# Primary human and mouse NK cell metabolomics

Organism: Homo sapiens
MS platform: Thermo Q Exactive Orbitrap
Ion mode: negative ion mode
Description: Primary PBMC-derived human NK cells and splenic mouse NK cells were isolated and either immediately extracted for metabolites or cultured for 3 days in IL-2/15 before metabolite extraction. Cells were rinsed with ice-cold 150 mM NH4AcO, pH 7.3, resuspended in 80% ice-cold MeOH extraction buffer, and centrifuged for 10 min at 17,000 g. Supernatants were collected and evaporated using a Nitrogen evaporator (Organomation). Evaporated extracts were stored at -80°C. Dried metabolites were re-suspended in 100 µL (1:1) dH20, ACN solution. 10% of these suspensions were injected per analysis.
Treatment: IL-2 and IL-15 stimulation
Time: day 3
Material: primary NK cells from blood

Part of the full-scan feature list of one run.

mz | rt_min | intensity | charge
219.938 | 11.33 | 1.9e4 | -
276.930 | 11.33 | 1.7e4 | -
307.994 | 11.33 | 1.5e4 | -
145.948 | 11.33 | 1.3e4 | -
259.919 | 11.33 | 1.3e4 | -
231.914 | 11.33 | 1.1e4 | -
360.886 | 11.33 | 1.1e4 | -
221.934 | 11.33 | 7.5e3 | -
298.912 | 11.38 | 3.0e4 | -
224.914 | 11.38 | 3.0e4 | -
184.936 | 11.38 | 2.3e4 | -
294.902 | 11.38 | 2.1e4 | -
194.951 | 11.38 | 1.1e4 | -
279.905 | 11.38 | 9.6e3 | -
156.941 | 11.45 | 6.5e4 | -
240.869 | 11.45 | 6.1e4 | -
246.928 | 11.45 | 4.5e4 | -
238.868 | 11.45 | 4.4e4 | -
237.870 | 11.45 | 4.1e4 | -
280.902 | 11.45 | 4.0e4 | -
176.940 | 11.45 | 3.7e4 | -
386.031 | 11.45 | 3.5e4 | -
239.870 | 11.45 | 2.5e4 | -
236.869 | 11.45 | 2.3e4 | -
158.942 | 11.45 | 2.0e4 | -
192.918 | 11.45 | 1.9e4 | -
262.907 | 11.45 | 1.7e4 | -
172.975 | 11.45 | 1.5e4 | -
272.017 | 11.45 | 1.5e4 | -
159.892 | 11.45 | 1.4e4 | -
160.891 | 11.45 | 1.4e4 | -
244.904 | 11.45 | 1.4e4 | -
156.893 | 11.45 | 1.3e4 | -
238.947 | 11.45 | 1.2e4 | -
206.936 | 11.45 | 1.1e4 | -
196.927 | 11.45 | 1.1e4 | -
214.932 | 11.45 | 1.1e4 | -
264.907 | 11.45 | 1.1e4 | -
330.007 | 11.45 | 1.0e4 | -
377.981 | 11.45 | 1.0e4 | -
